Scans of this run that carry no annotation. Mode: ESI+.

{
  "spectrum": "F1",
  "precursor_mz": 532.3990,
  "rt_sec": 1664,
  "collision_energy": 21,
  "peakList": [[67.9563, 37], [142.1226, 100], [208.2470, 32], [211.7805, 38], [239.0097, 37], [405.1857, 35], [522.6703, 36]]
}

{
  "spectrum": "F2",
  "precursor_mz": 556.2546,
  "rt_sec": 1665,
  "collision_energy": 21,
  "peakList": [[69.0700, 10], [74.0178, 8], [149.0232, 41], [155.0461, 10], [157.9678, 10], [167.0341, 14], [167.9933, 22], [188.0081, 9], [278.1026, 47], [556.2545, 100]]
}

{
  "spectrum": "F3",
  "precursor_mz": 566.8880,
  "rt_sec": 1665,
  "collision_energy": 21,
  "peakList": [[80.0987, 51], [81.8838, 42], [118.0789, 45], [158.9639, 100], [177.1122, 45], [179.1746, 42], [431.4508, 43], [495.0201, 45], [511.1642, 58]]
}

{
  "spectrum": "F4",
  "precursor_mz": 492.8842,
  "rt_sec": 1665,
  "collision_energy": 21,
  "peakList": [[102.1276, 100], [203.0851, 6]]
}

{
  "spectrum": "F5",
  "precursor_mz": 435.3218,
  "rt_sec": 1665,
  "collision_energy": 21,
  "peakList": [[82.0304, 65], [117.0785, 65], [223.8142, 55], [298.9540, 70], [301.2374, 77], [309.7700, 88], [314.9688, 64], [435.3264, 100]]
}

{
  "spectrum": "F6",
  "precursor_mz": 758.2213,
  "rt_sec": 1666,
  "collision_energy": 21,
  "peakList": [[149.0448, 7], [184.0730, 4], [221.0844, 9], [225.0428, 6], [239.0949, 6], [281.0518, 15], [299.0617, 26], [341.0177, 6], [355.0701, 13], [359.0284, 15], [415.0378, 13], [429.0883, 14], [503.1069, 11], [758.2208, 100]]
}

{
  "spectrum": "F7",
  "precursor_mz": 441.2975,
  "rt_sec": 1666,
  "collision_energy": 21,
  "peakList": [[205.8142, 4], [322.0825, 5], [346.1528, 5], [371.3370, 5], [441.2969, 100]]
}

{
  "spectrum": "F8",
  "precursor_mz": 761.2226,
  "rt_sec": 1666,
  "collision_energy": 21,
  "peakList": [[80.9481, 11], [149.0449, 12], [158.9638, 10], [184.0735, 94], [299.0619, 11], [329.9507, 8], [360.0305, 9], [761.2192, 100]]
}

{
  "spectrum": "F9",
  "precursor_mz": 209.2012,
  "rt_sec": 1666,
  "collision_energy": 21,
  "peakList": [[127.1227, 1], [149.0232, 7], [167.0341, 1], [209.2011, 100]]
}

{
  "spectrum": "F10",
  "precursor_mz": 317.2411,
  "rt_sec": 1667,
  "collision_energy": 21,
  "peakList": [[66.0149, 17], [102.1276, 100], [129.9941, 15], [132.0632, 16], [155.0871, 15], [230.0459, 18], [277.8895, 18]]
}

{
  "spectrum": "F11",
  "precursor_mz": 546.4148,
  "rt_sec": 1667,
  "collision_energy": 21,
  "peakList": [[149.9570, 75], [156.1385, 100], [160.8711, 93], [352.0301, 85], [533.0014, 82]]
}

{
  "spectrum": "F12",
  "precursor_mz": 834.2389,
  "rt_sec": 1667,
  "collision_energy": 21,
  "peakList": [[102.9602, 62], [118.8437, 56], [356.0692, 69], [368.9378, 50], [391.3228, 57], [421.1415, 51], [517.3599, 52], [529.5217, 50], [624.9756, 64], [647.3882, 55], [747.4913, 88], [748.4913, 100]]
}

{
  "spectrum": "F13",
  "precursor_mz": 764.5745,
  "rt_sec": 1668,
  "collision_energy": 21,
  "peakList": [[102.1277, 100], [158.9646, 12], [356.9104, 8], [722.1763, 8], [764.5726, 35]]
}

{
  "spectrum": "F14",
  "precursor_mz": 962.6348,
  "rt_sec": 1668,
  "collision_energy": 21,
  "peakList": [[191.9183, 3], [203.0853, 12], [219.1740, 6], [417.8000, 2], [443.1695, 46], [499.2327, 9], [555.2966, 11], [563.2258, 8], [591.2201, 11], [609.2323, 42], [610.2369, 2], [665.2947, 6], [667.4197, 4], [962.6346, 100]]
}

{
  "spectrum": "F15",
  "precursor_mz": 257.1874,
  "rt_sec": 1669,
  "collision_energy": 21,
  "peakList": [[109.8627, 2], [114.0596, 2], [173.9574, 3], [185.0353, 2], [186.8046, 2], [188.8515, 3], [195.0122, 4], [196.0050, 2], [199.9540, 2], [203.0854, 11], [257.1876, 100]]
}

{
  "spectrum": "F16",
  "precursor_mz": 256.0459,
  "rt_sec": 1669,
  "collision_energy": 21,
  "peakList": [[88.0757, 9], [194.0093, 57], [256.0461, 100]]
}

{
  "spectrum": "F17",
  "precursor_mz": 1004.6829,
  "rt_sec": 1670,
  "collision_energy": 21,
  "peakList": [[225.9133, 10], [300.9470, 11], [309.2907, 10], [352.7889, 12], [762.4562, 10], [1004.6815, 100]]
}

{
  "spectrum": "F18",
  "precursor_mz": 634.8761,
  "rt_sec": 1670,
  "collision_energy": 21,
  "peakList": [[203.0850, 100], [234.1000, 20], [327.8734, 19], [334.9276, 17], [424.3316, 20], [474.9113, 20]]
}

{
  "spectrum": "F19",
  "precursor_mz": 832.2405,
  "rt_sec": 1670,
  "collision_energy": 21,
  "peakList": [[99.0322, 5], [221.0846, 10], [225.0430, 9], [281.0518, 12], [299.0614, 15], [345.2151, 5], [355.0698, 56], [359.0290, 6], [403.2965, 6], [413.2670, 8], [415.0351, 9], [706.8554, 5], [710.5894, 6], [832.2388, 100]]
}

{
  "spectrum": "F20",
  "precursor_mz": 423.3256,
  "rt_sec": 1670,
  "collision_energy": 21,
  "peakList": [[65.9491, 2], [83.9051, 2], [90.0536, 2], [104.8899, 2], [108.1302, 2], [155.9127, 2], [203.0852, 11], [341.1745, 2], [409.1096, 2], [423.3255, 100]]
}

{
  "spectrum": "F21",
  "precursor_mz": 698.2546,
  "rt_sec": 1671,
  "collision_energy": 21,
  "peakList": [[110.9591, 16], [130.9407, 14], [149.0449, 26], [221.0836, 36], [239.0948, 47], [281.0519, 21], [295.1020, 43], [299.0624, 19], [328.6922, 19], [432.3289, 16], [568.6059, 16], [681.2244, 17], [698.2533, 100]]
}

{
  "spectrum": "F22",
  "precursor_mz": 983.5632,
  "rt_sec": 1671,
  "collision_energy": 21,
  "peakList": [[102.8886, 4], [202.0897, 6], [273.8755, 4], [308.7700, 4], [319.2907, 4], [380.8492, 4], [389.1819, 4], [719.9846, 4], [732.7789, 4], [920.2382, 4], [977.5881, 5], [983.5641, 100]]
}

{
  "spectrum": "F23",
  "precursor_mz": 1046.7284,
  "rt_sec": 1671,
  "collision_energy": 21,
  "peakList": [[133.3064, 15], [285.8260, 14], [364.8969, 17], [1046.7230, 100]]
}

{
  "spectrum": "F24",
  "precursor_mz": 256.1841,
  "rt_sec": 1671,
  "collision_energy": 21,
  "peakList": [[194.0092, 12], [256.1841, 100]]
}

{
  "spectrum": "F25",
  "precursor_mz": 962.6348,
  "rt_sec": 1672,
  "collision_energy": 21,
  "peakList": [[123.8688, 92], [137.1409, 71], [197.9597, 70], [223.2252, 77], [243.2621, 78], [428.7704, 86], [444.1738, 100], [611.2371, 78], [913.5428, 73], [927.1970, 94]]
}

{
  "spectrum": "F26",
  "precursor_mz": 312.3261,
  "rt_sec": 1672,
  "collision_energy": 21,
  "peakList": [[52.9384, 9], [84.0172, 9], [89.9647, 8], [107.9670, 9], [122.0883, 8], [236.0891, 7], [259.0460, 8], [276.7535, 7], [312.3261, 100]]
}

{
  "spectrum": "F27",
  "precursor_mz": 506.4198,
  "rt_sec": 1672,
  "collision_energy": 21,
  "peakList": [[57.8404, 47], [60.4356, 44], [62.8431, 61], [63.6357, 55], [64.1910, 48], [77.4481, 53], [88.1120, 100], [102.3794, 53], [127.7113, 45], [132.8036, 51], [132.8846, 50], [199.5961, 52], [477.3023, 55]]
}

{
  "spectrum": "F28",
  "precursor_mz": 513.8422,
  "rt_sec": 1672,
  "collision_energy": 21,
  "peakList": [[75.1011, 68], [82.9747, 78], [86.9801, 69], [96.9126, 87], [164.7977, 76], [206.0312, 74], [226.0683, 76], [443.0320, 90], [470.7013, 100], [479.4810, 79]]
}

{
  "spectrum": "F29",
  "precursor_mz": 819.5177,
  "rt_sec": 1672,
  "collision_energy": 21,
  "peakList": [[102.1277, 90], [280.8276, 90], [375.8889, 88], [415.9026, 89], [498.9055, 89], [706.8256, 91], [817.0991, 100], [819.5178, 100]]
}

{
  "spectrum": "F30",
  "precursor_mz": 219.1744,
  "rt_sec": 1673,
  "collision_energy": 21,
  "peakList": [[73.9348, 3], [104.9774, 3], [160.8573, 2], [219.1742, 100]]
}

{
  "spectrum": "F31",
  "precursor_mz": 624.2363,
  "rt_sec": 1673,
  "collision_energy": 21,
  "peakList": [[73.0894, 20], [103.8681, 20], [137.0704, 22], [190.8638, 25], [204.9679, 21], [221.0850, 34], [239.0943, 24], [439.4298, 20], [624.2349, 100]]
}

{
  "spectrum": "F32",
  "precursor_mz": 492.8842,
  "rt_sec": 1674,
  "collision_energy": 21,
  "peakList": [[85.1012, 4], [102.1277, 100], [103.1311, 5]]
}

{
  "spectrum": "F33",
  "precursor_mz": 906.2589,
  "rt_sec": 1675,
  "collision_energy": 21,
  "peakList": [[140.9307, 13], [151.1436, 14], [202.0900, 28], [318.0036, 14], [355.0693, 29], [429.0878, 23], [790.7927, 14], [802.5634, 15], [864.1196, 15], [906.2604, 100]]
}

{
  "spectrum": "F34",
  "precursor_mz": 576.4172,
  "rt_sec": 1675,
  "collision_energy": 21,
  "peakList": [[88.1122, 100], [95.0036, 45], [117.0692, 46], [118.0523, 54], [138.0264, 42], [316.0254, 41], [344.3063, 55], [369.7778, 52], [370.3102, 49], [390.3370, 51], [394.1458, 42]]
}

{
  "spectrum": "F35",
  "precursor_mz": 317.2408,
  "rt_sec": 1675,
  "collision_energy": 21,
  "peakList": [[50.9168, 15], [102.1276, 100], [280.7378, 18]]
}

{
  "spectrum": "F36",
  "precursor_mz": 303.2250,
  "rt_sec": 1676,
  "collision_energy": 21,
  "peakList": [[100.1136, 30], [102.1278, 100], [229.9884, 24], [247.8179, 25], [289.8640, 23], [290.0321, 21]]
}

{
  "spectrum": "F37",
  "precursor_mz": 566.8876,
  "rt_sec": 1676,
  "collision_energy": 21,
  "peakList": [[88.9795, 98], [104.1272, 83], [113.1429, 98], [164.1299, 100]]
}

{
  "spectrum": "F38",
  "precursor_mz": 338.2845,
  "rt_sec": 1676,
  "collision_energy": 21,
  "peakList": [[84.9046, 4], [121.1597, 4], [256.2632, 26], [321.3159, 6], [338.2850, 100]]
}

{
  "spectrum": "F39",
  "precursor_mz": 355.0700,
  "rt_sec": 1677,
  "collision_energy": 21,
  "peakList": [[50.0571, 8], [73.0468, 11], [129.9026, 8], [144.8968, 8], [270.7505, 8], [285.0099, 17], [316.9968, 11], [333.9787, 10], [355.0701, 100]]
}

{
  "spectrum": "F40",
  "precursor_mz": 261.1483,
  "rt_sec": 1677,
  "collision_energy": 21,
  "peakList": [[64.9957, 86], [261.1469, 100]]
}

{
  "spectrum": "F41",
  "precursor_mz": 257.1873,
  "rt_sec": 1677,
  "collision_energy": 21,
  "peakList": [[97.1034, 4], [105.9498, 4], [193.7831, 5], [195.0130, 7], [204.2101, 4], [227.8232, 4], [257.1877, 100]]
}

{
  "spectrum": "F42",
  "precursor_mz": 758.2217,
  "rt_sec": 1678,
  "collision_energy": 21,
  "peakList": [[149.0447, 9], [167.0553, 4], [221.0845, 8], [225.0430, 5], [239.0947, 7], [281.0507, 14], [299.0618, 40], [341.0186, 7], [355.0697, 14], [359.0285, 19], [415.0363, 19], [429.0896, 16], [503.1067, 16], [758.2209, 100]]
}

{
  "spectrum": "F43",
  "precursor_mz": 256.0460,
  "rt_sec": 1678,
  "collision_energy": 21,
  "peakList": [[88.0757, 7], [194.0093, 64], [256.0460, 100]]
}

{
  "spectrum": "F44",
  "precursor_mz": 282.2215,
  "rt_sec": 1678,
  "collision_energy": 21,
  "peakList": [[117.0580, 7], [127.0507, 8], [146.0717, 11], [282.2217, 100]]
}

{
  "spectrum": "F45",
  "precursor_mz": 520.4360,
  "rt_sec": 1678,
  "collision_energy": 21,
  "peakList": [[64.9959, 64], [74.8768, 65], [91.9144, 61], [102.1277, 100], [188.9025, 75], [247.9583, 69], [332.3183, 68], [338.8026, 62], [397.0796, 65]]
}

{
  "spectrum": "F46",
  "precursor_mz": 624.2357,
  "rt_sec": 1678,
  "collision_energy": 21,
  "peakList": [[74.0527, 74], [155.0101, 78], [158.9639, 100], [231.8014, 76]]
}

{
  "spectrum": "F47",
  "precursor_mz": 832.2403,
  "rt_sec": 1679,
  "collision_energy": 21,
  "peakList": [[114.9338, 5], [221.0847, 7], [225.0424, 5], [239.0951, 9], [281.0512, 11], [299.0621, 19], [355.0702, 56], [359.0295, 8], [415.0370, 12], [429.0863, 6], [447.2303, 5], [503.1083, 5], [621.1796, 5], [832.2394, 100]]
}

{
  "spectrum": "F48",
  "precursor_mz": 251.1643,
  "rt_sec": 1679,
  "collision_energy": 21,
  "peakList": [[60.9520, 10], [66.8800, 12], [163.8176, 11], [177.8457, 10], [202.0778, 78], [203.0838, 10], [251.1639, 100]]
}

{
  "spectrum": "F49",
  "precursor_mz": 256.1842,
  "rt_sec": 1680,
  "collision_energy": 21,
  "peakList": [[102.0914, 1], [194.0092, 12], [202.0774, 5], [256.1840, 100]]
}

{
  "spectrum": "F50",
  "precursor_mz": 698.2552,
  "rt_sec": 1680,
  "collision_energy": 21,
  "peakList": [[90.0832, 15], [111.0768, 15], [149.0451, 20], [221.0844, 34], [225.0427, 18], [239.0942, 26], [281.0510, 15], [295.1033, 37], [369.1227, 31], [698.2557, 100]]
}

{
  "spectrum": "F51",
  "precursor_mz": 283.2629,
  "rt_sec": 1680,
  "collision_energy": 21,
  "peakList": [[72.9635, 11], [89.0600, 15], [246.0527, 12], [283.2634, 100]]
}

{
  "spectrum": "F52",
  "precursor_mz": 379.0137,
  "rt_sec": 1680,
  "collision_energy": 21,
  "peakList": [[252.9916, 60], [262.3236, 61], [336.9669, 74], [337.9744, 100], [344.9494, 64]]
}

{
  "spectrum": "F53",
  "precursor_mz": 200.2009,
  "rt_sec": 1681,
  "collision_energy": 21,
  "peakList": [[74.0964, 2], [140.1434, 33], [200.2009, 100]]
}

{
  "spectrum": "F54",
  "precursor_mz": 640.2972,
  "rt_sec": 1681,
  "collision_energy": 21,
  "peakList": [[79.9029, 99], [199.8997, 96], [217.2211, 95], [232.9823, 90], [249.8986, 100], [430.9831, 84], [475.6647, 94]]
}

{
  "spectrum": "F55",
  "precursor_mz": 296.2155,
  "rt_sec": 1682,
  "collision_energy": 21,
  "peakList": [[90.0374, 3], [90.9767, 6], [115.9806, 4], [125.1073, 20], [203.0850, 18], [207.1856, 53], [296.2156, 100]]
}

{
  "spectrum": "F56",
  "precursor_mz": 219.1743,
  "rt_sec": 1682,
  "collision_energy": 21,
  "peakList": [[59.9141, 4], [190.0063, 4], [219.1742, 100]]
}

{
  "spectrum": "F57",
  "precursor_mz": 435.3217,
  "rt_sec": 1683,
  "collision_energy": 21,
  "peakList": [[122.0762, 93], [133.9690, 86], [136.1547, 100], [426.2460, 92]]
}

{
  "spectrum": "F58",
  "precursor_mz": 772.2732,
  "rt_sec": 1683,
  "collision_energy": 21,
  "peakList": [[199.2284, 37], [220.0512, 34], [295.1010, 43], [384.2963, 32], [434.8969, 34], [453.3292, 34], [517.8740, 38], [701.7516, 35], [772.2747, 100]]
}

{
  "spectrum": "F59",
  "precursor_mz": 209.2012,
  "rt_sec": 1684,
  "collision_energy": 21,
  "peakList": [[68.0046, 1], [149.0232, 4], [188.9461, 1], [209.2011, 100]]
}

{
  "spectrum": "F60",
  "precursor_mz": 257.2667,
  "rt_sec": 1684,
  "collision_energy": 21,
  "peakList": [[195.0127, 3], [257.2667, 100]]
}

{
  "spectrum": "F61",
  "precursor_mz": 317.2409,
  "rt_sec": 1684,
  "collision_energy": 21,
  "peakList": [[59.0649, 24], [102.1277, 100], [197.2413, 26], [299.1615, 33]]
}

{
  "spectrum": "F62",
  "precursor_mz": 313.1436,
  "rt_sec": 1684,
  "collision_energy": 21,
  "peakList": [[85.8825, 95], [135.8473, 96], [144.1236, 95], [169.8477, 91], [185.9501, 100], [222.8839, 100]]
}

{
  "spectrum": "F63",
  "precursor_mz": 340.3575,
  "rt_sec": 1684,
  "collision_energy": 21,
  "peakList": [[50.9547, 12], [89.1248, 13], [96.0735, 13], [157.1531, 13], [184.8235, 13], [211.2452, 17], [277.2488, 13], [340.3578, 100]]
}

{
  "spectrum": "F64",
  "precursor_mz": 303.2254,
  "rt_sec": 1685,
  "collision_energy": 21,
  "peakList": [[60.9541, 24], [65.8933, 19], [74.9036, 20], [102.1275, 100], [146.9833, 24]]
}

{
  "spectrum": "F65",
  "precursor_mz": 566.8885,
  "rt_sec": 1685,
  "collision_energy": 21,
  "peakList": [[82.8667, 17], [101.0248, 15], [103.8952, 17], [143.8708, 19], [203.0850, 100]]
}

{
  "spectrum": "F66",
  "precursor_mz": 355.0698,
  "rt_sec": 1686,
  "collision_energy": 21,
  "peakList": [[73.0468, 18], [81.0694, 9], [82.9450, 10], [164.2025, 8], [203.0856, 62], [272.7833, 9], [293.0508, 9], [355.0700, 100]]
}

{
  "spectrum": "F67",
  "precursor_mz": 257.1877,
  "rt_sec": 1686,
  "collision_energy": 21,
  "peakList": [[97.1125, 8], [122.9480, 6], [195.0118, 11], [203.0851, 39], [257.1877, 100]]
}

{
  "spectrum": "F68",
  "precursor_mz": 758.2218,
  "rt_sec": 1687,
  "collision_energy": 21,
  "peakList": [[149.0448, 8], [167.0552, 5], [221.0843, 9], [239.0943, 8], [281.0510, 11], [299.0617, 31], [341.0182, 5], [344.9768, 5], [355.0704, 12], [359.0277, 19], [415.0362, 14], [429.0890, 12], [503.1057, 10], [758.2209, 100]]
}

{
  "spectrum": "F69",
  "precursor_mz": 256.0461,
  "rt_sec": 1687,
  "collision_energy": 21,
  "peakList": [[144.0480, 4], [194.0091, 53], [220.9692, 4], [256.0458, 100]]
}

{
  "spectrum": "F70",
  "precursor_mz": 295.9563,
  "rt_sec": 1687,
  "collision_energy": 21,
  "peakList": [[90.9767, 24], [125.1073, 39], [181.9527, 7], [207.1854, 100]]
}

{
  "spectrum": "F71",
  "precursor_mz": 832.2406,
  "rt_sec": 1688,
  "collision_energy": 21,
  "peakList": [[111.1127, 5], [149.0449, 5], [221.0848, 10], [239.0952, 5], [281.0510, 7], [288.1114, 5], [299.0619, 12], [355.0701, 47], [359.0280, 5], [415.0389, 10], [429.0866, 10], [587.3234, 4], [819.7173, 4], [832.2404, 100]]
}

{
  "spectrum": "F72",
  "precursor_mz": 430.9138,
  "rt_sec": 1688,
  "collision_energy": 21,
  "peakList": [[64.9261, 14], [76.0998, 13], [98.9843, 21], [158.9639, 100], [164.9205, 16], [203.0860, 72], [208.9532, 19], [210.1928, 12], [312.1487, 13], [320.9198, 18], [361.0268, 15]]
}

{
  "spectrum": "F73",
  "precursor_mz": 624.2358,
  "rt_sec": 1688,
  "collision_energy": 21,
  "peakList": [[70.9496, 40], [99.8925, 54], [115.1049, 53], [118.1516, 45], [165.0863, 42], [195.1171, 39], [221.0848, 65], [226.8498, 40], [232.1868, 47], [235.9407, 39], [295.1025, 84], [298.7856, 45], [525.5873, 42], [624.2360, 100]]
}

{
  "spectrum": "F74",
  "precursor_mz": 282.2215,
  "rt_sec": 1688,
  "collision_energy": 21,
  "peakList": [[57.9373, 12], [62.0255, 13], [95.0864, 11], [135.0553, 12], [205.9566, 12], [266.1742, 12], [282.2219, 100]]
}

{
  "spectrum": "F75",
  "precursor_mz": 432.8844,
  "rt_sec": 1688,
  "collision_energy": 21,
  "peakList": [[102.1276, 100], [111.9613, 83], [287.2705, 93], [307.2218, 88]]
}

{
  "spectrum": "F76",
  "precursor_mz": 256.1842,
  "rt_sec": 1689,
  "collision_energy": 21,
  "peakList": [[64.9069, 1], [100.0464, 1], [122.8826, 1], [140.8876, 1], [193.9990, 2], [194.0092, 11], [256.1842, 100]]
}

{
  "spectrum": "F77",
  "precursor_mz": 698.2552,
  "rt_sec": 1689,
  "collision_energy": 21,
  "peakList": [[96.9663, 13], [150.8843, 13], [151.8241, 13], [221.0845, 46], [225.0429, 23], [295.1033, 32], [299.0606, 26], [369.1207, 23], [406.7053, 12], [447.8324, 12], [602.6727, 13], [698.2561, 100]]
}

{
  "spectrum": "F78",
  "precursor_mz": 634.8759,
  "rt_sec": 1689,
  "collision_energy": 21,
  "peakList": [[157.1213, 88], [174.1236, 75], [186.1986, 96], [624.4460, 100]]
}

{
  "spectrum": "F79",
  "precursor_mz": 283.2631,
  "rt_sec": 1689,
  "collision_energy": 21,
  "peakList": [[231.0807, 26], [283.2631, 100]]
}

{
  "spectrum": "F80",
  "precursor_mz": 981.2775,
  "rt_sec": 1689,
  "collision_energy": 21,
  "peakList": [[103.0505, 50], [223.0502, 56], [352.3847, 50], [490.9946, 52], [670.1678, 56], [749.1525, 57], [814.5116, 61], [815.3521, 53], [826.6110, 50], [981.2795, 100]]
}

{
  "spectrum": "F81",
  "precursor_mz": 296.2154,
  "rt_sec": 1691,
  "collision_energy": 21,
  "peakList": [[53.0451, 3], [85.1166, 3], [90.9766, 19], [125.1074, 23], [203.0862, 27], [204.9556, 5], [207.1853, 45], [296.2155, 100]]
}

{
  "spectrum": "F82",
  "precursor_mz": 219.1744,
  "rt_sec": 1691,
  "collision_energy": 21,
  "peakList": [[49.8433, 5], [52.5793, 5], [82.6515, 6], [114.3876, 5], [203.5384, 5], [219.1741, 100]]
}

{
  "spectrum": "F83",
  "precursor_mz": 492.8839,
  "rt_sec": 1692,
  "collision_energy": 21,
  "peakList": [[102.1277, 100], [103.1313, 5], [158.9641, 8], [356.9088, 4], [492.8838, 5]]
}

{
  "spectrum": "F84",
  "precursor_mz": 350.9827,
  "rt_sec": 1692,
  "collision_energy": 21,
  "peakList": [[53.9344, 25], [94.0603, 20], [188.0829, 19], [202.0776, 100], [262.0236, 21], [282.1543, 18], [309.9423, 34], [337.8549, 20], [350.9822, 37]]
}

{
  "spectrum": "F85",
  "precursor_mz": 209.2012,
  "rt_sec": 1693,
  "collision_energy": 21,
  "peakList": [[58.0170, 1], [60.9912, 2], [66.9658, 1], [149.0231, 3], [181.8093, 2], [202.0776, 6], [203.8984, 2], [209.2011, 100]]
}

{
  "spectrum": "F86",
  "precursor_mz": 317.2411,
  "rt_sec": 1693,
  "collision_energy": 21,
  "peakList": [[102.1277, 94], [113.0542, 20], [135.8534, 20], [154.0281, 19], [202.0777, 100]]
}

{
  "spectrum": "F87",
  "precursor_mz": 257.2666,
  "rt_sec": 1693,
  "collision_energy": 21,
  "peakList": [[59.9917, 4], [103.9353, 4], [124.0991, 4], [176.2012, 4], [195.0125, 7], [202.0775, 22], [203.0852, 6], [257.2666, 100]]
}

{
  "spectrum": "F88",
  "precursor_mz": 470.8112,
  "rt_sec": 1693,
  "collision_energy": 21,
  "peakList": [[68.0618, 17], [76.0988, 16], [103.9915, 17], [112.8406, 15], [138.0128, 18], [202.0774, 100], [421.4150, 19]]
}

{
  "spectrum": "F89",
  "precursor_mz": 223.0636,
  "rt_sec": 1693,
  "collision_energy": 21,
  "peakList": [[149.0234, 29], [202.0773, 100], [203.0843, 21], [223.0634, 88]]
}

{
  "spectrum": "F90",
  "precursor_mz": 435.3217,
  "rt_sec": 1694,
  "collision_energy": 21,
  "peakList": [[61.9544, 15], [146.0559, 19], [159.0950, 14], [171.8262, 16], [197.1622, 18], [202.0775, 100]]
}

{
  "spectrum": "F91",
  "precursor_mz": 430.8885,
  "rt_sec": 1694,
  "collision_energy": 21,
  "peakList": [[98.9840, 41], [158.9637, 97], [202.0777, 100], [248.8983, 22], [381.4357, 21], [430.8878, 56]]
}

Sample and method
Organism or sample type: Homo sapiens; human cytomegalovirus
MS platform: Thermo Orbitrap Exploris 240
Time: 72 hours post infection
Method: positive mode, reversed phase C18
Strain: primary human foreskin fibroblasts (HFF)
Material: cultured primary fibroblast cells
Treatment: HCMV infection with vehicle (water)
Sample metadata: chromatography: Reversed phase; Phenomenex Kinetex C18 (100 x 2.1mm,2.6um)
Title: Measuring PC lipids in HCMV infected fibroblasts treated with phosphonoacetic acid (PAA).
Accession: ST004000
